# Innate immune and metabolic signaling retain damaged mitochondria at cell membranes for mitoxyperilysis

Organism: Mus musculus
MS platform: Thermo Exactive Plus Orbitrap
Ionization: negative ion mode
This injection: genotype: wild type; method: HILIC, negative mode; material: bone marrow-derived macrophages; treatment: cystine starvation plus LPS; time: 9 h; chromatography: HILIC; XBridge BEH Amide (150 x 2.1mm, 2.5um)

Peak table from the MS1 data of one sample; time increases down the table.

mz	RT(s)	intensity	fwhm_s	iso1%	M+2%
91.0551	468	1.2e5	12	-	-
80.9648	468	5.3e4	39	-	-
63.9920	468	4.8e4	44	-	-
227.1649	468	4.3e4	22	-	-
87.0197	468	3.9e4	15	-	-
147.9464	470	5.3e5	27	3	38
277.1440	470	3.3e5	10	-	-
143.0348	470	2.8e5	10	-	-
137.0276	470	1.7e5	22	-	-
206.9595	470	1.5e5	34	-	-
199.1336	470	9.0e4	29	-	-
208.9575	470	7.4e4	24	-	-
124.9913	470	6.5e4	51	-	-
269.1386	470	6.4e4	17	-	-
141.0919	470	4.6e4	34	-	-
155.1076	470	3.8e4	20	-	-
183.0329	472	9.9e4	46	-	-
243.4959	472	8.1e4	24	-	-
169.0503	472	6.9e4	10	-	-
253.1051	472	6.6e4	24	-	-
355.2849	472	4.7e4	22	-	-
151.0070	472	3.7e4	19	-	-
242.9941	475	5.8e5	17	-	-
211.0585	475	5.7e5	12	7	-
101.0607	475	4.0e5	20	-	-
242.4974	475	2.2e5	19	-	-
341.2693	475	1.9e5	10	-	-
327.2536	475	1.2e5	7	-	-
137.9404	475	1.1e5	61	-	-
236.1050	475	9.7e4	10	-	-
169.0868	475	9.3e4	24	-	-
123.0121	475	9.0e4	39	-	-
281.1000	475	7.5e4	10	-	-
155.0348	475	7.5e4	10	-	-
214.0330	475	6.6e4	15	-	-
221.1542	475	6.4e4	15	-	-
138.0195	475	5.5e4	58	-	-
353.0632	475	5.0e4	12	-	-
391.2883	475	4.7e4	32	-	-
253.2168	475	4.3e4	39	-	-
282.2514	475	3.9e4	41	-	-
339.3264	475	3.9e4	37	-	-
151.0166	477	6.0e5	17	4	27
118.9904	477	4.1e5	10	-	-
130.9310	477	3.4e5	37	-	-
125.8992	477	2.9e5	22	-	-
313.2379	477	2.5e5	10	-	-
185.1181	477	2.2e5	27	10	-
227.2013	477	2.1e5	41	-	-
132.9292	477	1.5e5	37	-	-
253.1441	477	1.4e5	10	-	-
239.0591	477	1.4e5	41	-	-
213.1857	477	1.2e5	39	-	-
120.9875	477	1.1e5	12	-	-
209.1543	477	6.9e4	10	-	-
299.2221	477	6.9e4	10	-	-
281.0638	477	6.2e4	15	-	-
187.0140	477	5.9e4	15	-	-
365.2670	477	5.1e4	29	-	-
165.0555	480	1.9e5	32	7	-
103.9566	480	9.6e4	27	-	-
179.0923	480	9.0e4	29	-	-
269.2480	480	8.7e4	41	-	-
313.1288	480	8.3e4	32	-	-
285.2067	480	7.2e4	12	-	-
337.2356	480	7.1e4	32	-	-
179.0710	480	4.3e4	39	-	-
281.2481	482	2.0e5	39	-	-
61.0175	482	1.8e5	37	-	-
164.0352	482	1.1e5	15	-	-
112.9992	482	8.0e4	27	-	-
419.2563	482	7.1e4	12	-	-
275.1494	482	6.9e4	12	-	-
299.2587	482	5.2e4	41	-	-
157.0869	485	7.0e5	17	5	-
149.0606	485	3.2e5	37	9	-
233.0039	485	1.4e5	20	-	-
137.0243	485	1.1e5	51	-	-
271.2272	485	1.0e5	41	-	-
211.0221	485	9.6e4	22	-	-
101.0243	485	8.8e4	41	-	-
223.0196	485	7.5e4	22	-	-
155.0209	485	6.9e4	17	-	-
178.0178	485	6.7e4	32	-	-
297.1340	485	5.3e4	37	-	-
151.0011	485	5.1e4	29	-	-
315.0069	485	4.5e4	17	-	-
887.5643	485	4.4e4	12	-	-
243.1597	485	4.3e4	20	-	-
126.0017	485	4.1e4	46	-	-
135.0450	485	3.7e4	34	-	-
196.0283	487	3.9e5	20	-	-
114.9341	487	3.0e5	58	-	-
265.0744	487	2.5e5	32	10	-
155.0016	487	1.5e5	32	-	-
217.1078	487	1.4e5	15	-	-
303.2325	487	1.4e5	39	-	-
353.0485	487	1.2e5	20	24	-
119.0168	487	9.0e4	22	-	-
305.0226	487	8.8e4	20	-	-
112.0152	487	6.7e4	24	-	-
96.9600	487	5.7e4	61	-	-
227.1286	487	4.9e4	46	-	-
297.2430	487	4.7e4	46	-	-
183.0660	487	4.5e4	22	-	-
60.0166	490	4.6e5	32	-	-
87.0449	490	2.8e5	20	-	-
118.9268	490	2.5e5	29	-	-
73.0291	490	2.3e5	24	-	-
78.9856	490	1.1e5	27	-	-
94.9948	490	9.9e4	22	-	-
121.0406	490	7.2e4	32	-	-
183.1025	490	5.6e4	19	-	-
139.0764	490	5.5e4	17	-	-
229.1440	490	5.0e4	15	-	-
147.0120	490	4.9e4	39	-	-
110.0247	490	4.2e4	24	-	-
363.2207	490	3.7e4	41	-	-
179.0293	492	5.9e5	10	-	-
98.0247	492	5.3e5	17	-	-
87.0085	492	2.6e5	49	-	-
131.0712	492	2.5e5	24	-	-
99.0451	492	1.3e5	41	-	-
173.0453	492	8.9e4	54	-	-
88.0038	492	8.7e4	37	-	-
140.0100	492	6.9e4	37	-	-
221.0816	492	5.7e4	15	-	-
341.1965	492	5.7e4	39	-	-
173.1181	492	5.6e4	51	-	-
248.0794	492	5.3e4	27	37	-
99.9257	492	4.9e4	118	-	-
149.9050	492	3.8e4	39	-	-
213.9967	492	3.8e4	39	-	-
116.9724	494	5.0e5	15	-	-
747.5199	494	4.4e5	10	47	11
183.9998	494	2.1e5	39	-	-
197.0429	494	1.9e5	27	-	-
118.9694	494	1.5e5	17	-	-
134.8660	494	1.4e5	15	-	-
72.9927	494	8.8e4	46	-	-
745.5041	494	7.0e4	12	-	-
75.0084	494	6.8e4	46	-	-
775.5532	494	6.4e4	17	60	-
191.1075	494	5.5e4	66	-	-
139.8968	494	4.9e4	17	-	-
243.1960	494	4.7e4	32	-	-
88.9878	494	3.9e4	46	-	-
89.0242	497	8.6e5	22	-	-
159.0297	497	1.9e5	27	-	-
208.9596	497	1.3e5	22	-	-
281.0274	497	1.3e5	24	-	-
141.0556	497	5.9e4	27	-	-
266.9181	497	4.8e4	17	-	-
719.4888	497	4.1e4	10	-	-
184.0799	499	2.1e5	7	-	-
182.0643	499	2.0e5	7	-	-
253.0689	499	1.4e5	12	-	-
99.0087	499	1.2e5	36	-	-
482.2939	499	1.1e5	15	32	-
160.8690	499	8.4e4	19	-	-
195.0660	499	5.3e4	34	-	-
267.0483	499	4.8e4	19	-	-
439.2250	499	4.0e4	37	-	-
172.9985	502	6.3e5	15	3	29
307.0972	502	2.6e5	10	-	-
449.1734	502	1.8e5	12	-	-
171.8310	502	1.2e5	15	-	-
234.0768	502	9.3e4	10	-	-
211.0973	502	7.7e4	15	-	-
190.0871	502	6.3e4	10	-	-
71.0498	504	4.2e5	19	-	-
237.0911	504	2.8e5	99	-	-
231.1234	504	1.8e5	15	-	-
69.0341	504	8.9e4	17	-	-
426.3406	504	7.6e4	27	-	-
159.1026	504	6.3e4	41	-	-
151.0764	504	4.7e4	39	-	-
121.0295	507	1.0e6	12	6	-
158.8708	507	3.7e5	41	-	-
71.0134	507	2.7e5	22	-	-
160.8679	507	1.7e5	46	-	-
113.0244	507	9.2e4	27	-	-
462.3174	507	5.6e4	29	-	-
370.2782	509	2.0e5	24	23	-
571.1656	509	1.8e5	7	-	-
406.2549	509	1.1e5	31	25	40
329.1522	509	7.4e4	67	-	-
356.2626	509	7.2e4	24	-	-
419.2369	509	6.1e4	15	-	-
405.2214	511	1.9e5	10	-	-
152.0021	511	1.1e5	68	-	-
170.0821	511	9.2e4	22	-	-
392.2392	511	3.9e4	22	-	-
317.0599	514	1.0e6	7	16	-
391.2058	514	1.5e5	10	-	-
328.2313	514	7.7e4	24	-	-
501.2156	514	7.0e4	14	-	-
342.2470	514	6.1e4	19	-	-
138.8754	514	3.8e4	41	-	-
136.8619	516	1.6e5	19	-	-
277.0067	516	1.2e5	62	-	-
207.0661	516	9.9e4	7	-	-
714.3030	516	9.2e4	70	-	-
162.8662	516	7.2e4	48	-	-
315.1810	516	5.0e4	55	-	-
156.0488	519	7.0e5	10	-	-
153.0323	519	1.9e5	14	-	-
200.0385	519	1.7e5	12	-	-
217.1078	519	1.3e5	17	-	-
300.1999	519	8.7e4	24	-	-
127.0400	519	7.9e4	14	-	-
125.0244	521	3.1e5	41	-	-
182.0458	521	1.3e5	24	-	-
155.0294	521	7.7e4	17	-	-
314.2156	521	6.7e4	26	-	-
295.0499	521	6.6e4	70	-	-
393.0968	521	5.2e4	29	-	-
152.9394	523	5.7e4	19	-	-
322.1610	523	5.0e4	17	-	-
367.2437	523	4.9e4	62	-	-
145.0869	526	2.4e5	12	-	-
243.0457	526	4.5e4	62	-	-
251.0922	528	5.3e5	17	14	-
171.8317	528	4.6e5	36	-	-
319.0754	528	3.6e5	10	-	-
192.0666	528	2.1e5	14	13	-
286.1842	528	1.4e5	26	20	-
272.1685	528	1.3e5	24	20	-
173.8289	528	1.3e5	48	-	-
794.5501	528	1.2e5	43	-	-
261.0069	528	8.5e4	26	-	-
229.1079	528	5.2e4	14	-	-
701.5341	528	5.2e4	36	-	-
300.0391	531	2.1e5	50	-	-
766.5192	531	1.8e5	36	42	27
351.1027	531	1.1e5	48	20	-
770.3670	531	8.4e4	65	-	-
176.0385	531	7.6e4	24	-	-
772.3635	531	3.8e4	29	-	-
500.6346	531	3.8e4	43	-	-
202.1083	533	4.8e5	17	8	-
349.1056	533	3.3e5	53	-	-
241.0301	533	1.9e5	65	-	-
293.0542	533	1.2e5	38	-	-
279.0038	533	8.9e4	60	-	-
294.1295	533	8.6e4	17	-	-
248.0342	533	7.2e4	33	-	-
215.0326	533	4.6e4	65	-	-
170.8332	533	4.1e4	29	-	-
560.5912	533	3.8e4	26	-	-
346.1173	533	3.8e4	21	-	-
258.1529	535	3.9e5	21	14	-
134.0470	535	2.1e5	17	-	-
132.9000	535	1.7e5	55	-	-
327.0670	535	1.0e5	53	-	-
742.3340	535	9.1e4	70	-	-
185.0818	535	8.1e4	12	-	-
798.3977	535	4.3e4	70	-	-
273.1340	535	4.3e4	36	-	-
333.0566	538	3.3e5	19	-	-
336.0514	538	3.0e5	19	-	-
206.0821	538	2.2e5	19	-	-
289.1224	538	1.0e5	21	-	-
216.0333	538	4.5e4	19	-	-
231.0806	540	2.5e5	14	-	-
244.1372	540	2.5e5	29	-	-
227.0129	540	2.2e5	17	-	-
72.9427	540	1.3e5	19	-	-
742.5408	540	1.3e5	36	36	-
768.5350	540	1.0e5	28	50	38
335.0531	540	8.8e4	21	-	-
218.0820	540	6.0e4	14	-	-
350.1089	540	5.8e4	26	-	-
714.5098	540	5.2e4	36	-	-
795.5534	540	5.1e4	48	-	-
202.0468	540	3.8e4	43	-	-
274.1115	540	3.8e4	28	-	-
301.1653	542	4.2e5	19	17	-
162.8390	542	3.4e5	16	-	-
844.6480	542	3.4e5	10	50	23
160.8419	542	3.0e5	21	-	-
154.8807	542	2.8e5	40	-	-
70.9456	542	2.0e5	19	-	-
197.8078	542	1.8e5	28	-	-
270.1165	542	1.5e5	26	-	-
716.5254	542	1.3e5	48	42	-
195.8107	542	1.3e5	31	-	-
700.5308	542	1.2e5	60	-	-
243.0270	542	7.9e4	70	-	-
257.0234	542	7.0e4	16	-	-
223.7984	542	5.5e4	26	-	-
347.0900	542	5.4e4	48	-	-
221.8002	542	5.3e4	21	-	-
848.6603	542	5.0e4	9	-	-
738.4865	542	4.7e4	24	-	-
743.3374	542	4.4e4	60	-	-
369.0678	542	4.3e4	10	-	-
796.5468	542	3.9e4	31	-	-
820.5652	542	3.9e4	50	-	-
357.0775	542	3.7e4	41	-	-
818.6306	545	3.8e5	14	66	23
479.1473	545	2.3e5	17	30	27
740.5019	545	2.2e5	26	53	24
238.0308	545	1.6e5	17	-	-
323.1069	545	1.5e5	16	-	-
164.8359	545	1.0e5	16	-	-
816.6154	545	9.8e4	9	-	-
137.9865	545	8.5e4	89	-	-
821.6308	545	7.6e4	14	-	-
124.9914	545	7.4e4	21	-	-
688.4945	545	6.8e4	24	-	-
240.0277	545	5.5e4	21	-	-
280.1140	545	4.7e4	24	-	-
495.1424	545	4.7e4	24	-	-
443.1707	545	4.6e4	14	-	-
343.0887	545	4.3e4	50	-	-
274.0072	545	4.0e4	31	-	-
374.1753	547	9.9e5	10	-	-
406.1981	547	9.0e5	10	20	11
71.0134	547	7.1e5	10	-	-
442.1746	547	6.3e5	10	21	38
162.0230	547	3.0e5	7	-	-
220.0646	547	1.9e5	7	-	-
245.1026	547	1.7e5	12	-	-
372.2139	547	1.6e5	12	-	-
190.0178	547	1.1e5	10	-	-
790.5999	547	1.0e5	12	66	-
279.0806	547	7.3e4	48	-	-
184.0977	547	5.6e4	24	-	-
288.0722	547	5.4e4	41	-	-
165.0556	549	5.0e5	29	-	-
228.0431	549	3.0e5	7	-	-
309.0910	549	1.8e5	7	-	-
762.5691	549	1.4e5	12	54	-
72.9927	549	9.3e4	57	-	-
215.0922	549	7.4e4	86	-	-
869.5585	549	6.7e4	19	49	-
259.1183	549	4.8e4	67	-	-
128.0353	549	4.8e4	79	-	-
871.5742	549	4.4e4	24	-	-
173.0454	549	4.1e4	34	-	-
293.1791	549	4.0e4	67	-	-
273.0563	549	3.8e4	45	-	-
131.0713	552	8.1e5	14	5	-
871.5379	552	1.9e5	12	52	-
855.5075	552	1.5e5	12	42	-
116.9343	552	1.5e5	55	-	-
847.5389	552	1.3e5	10	-	-
334.1325	552	1.2e5	31	-	-
821.5560	552	1.1e5	10	51	-
881.5222	552	1.1e5	14	72	-
847.5747	552	9.7e4	14	45	-
873.5538	552	8.9e4	17	57	-
124.0073	552	8.8e4	36	-	-
686.2722	552	7.9e4	62	-	-
849.5547	552	5.8e4	10	-	-
85.0207	552	5.2e4	17	-	-
281.1027	552	4.6e4	64	-	-
845.5231	552	4.2e4	12	-	-
286.0523	552	4.0e4	14	-	-
284.0552	554	1.4e5	19	-	-
193.0867	554	9.8e4	132	-	-
167.0480	554	4.8e4	29	-	-
658.2395	554	4.7e4	72	-	-
230.1217	554	4.4e4	14	-	-
136.0402	557	2.7e5	41	-	-
271.0406	557	8.1e4	55	-	-
356.0934	557	6.6e4	43	-	-
342.0778	557	6.2e4	136	-	-
369.2282	557	4.2e4	33	-	-
210.8421	559	5.0e5	12	-	-
212.8391	559	2.5e5	12	-	-
405.2048	559	6.9e4	10	-	-
280.0595	559	6.8e4	10	-	-
340.0803	559	5.7e4	10	-	-
214.8363	559	5.5e4	12	-	-
233.1027	559	4.7e4	34	-	-
175.0012	559	4.7e4	33	-	-
285.2067	559	4.6e4	60	-	-
247.1184	559	4.5e4	31	-	-
314.0829	559	4.2e4	22	-	-
216.0624	559	4.1e4	24	-	-
103.0400	562	2.3e5	24	-	-
142.0331	562	8.6e4	14	-	-
152.9957	562	5.3e4	79	-	-
125.0356	562	4.9e4	19	-	-
151.0400	562	4.8e4	31	-	-
645.4511	562	4.6e4	69	-	-
155.0713	562	4.4e4	10	-	-
243.1234	562	4.0e4	74	-	-
215.1287	562	3.9e4	26	-	-
233.0040	564	5.4e5	10	-	-
211.0222	564	3.7e5	10	-	-
255.2326	564	3.7e5	19	-	-
147.0298	564	3.6e5	53	-	-
158.0821	564	3.5e5	26	-	-
241.0827	564	2.7e5	14	-	-
303.0094	564	2.3e5	10	-	-
356.1030	564	2.1e5	19	-	-
321.0910	564	2.0e5	14	-	-
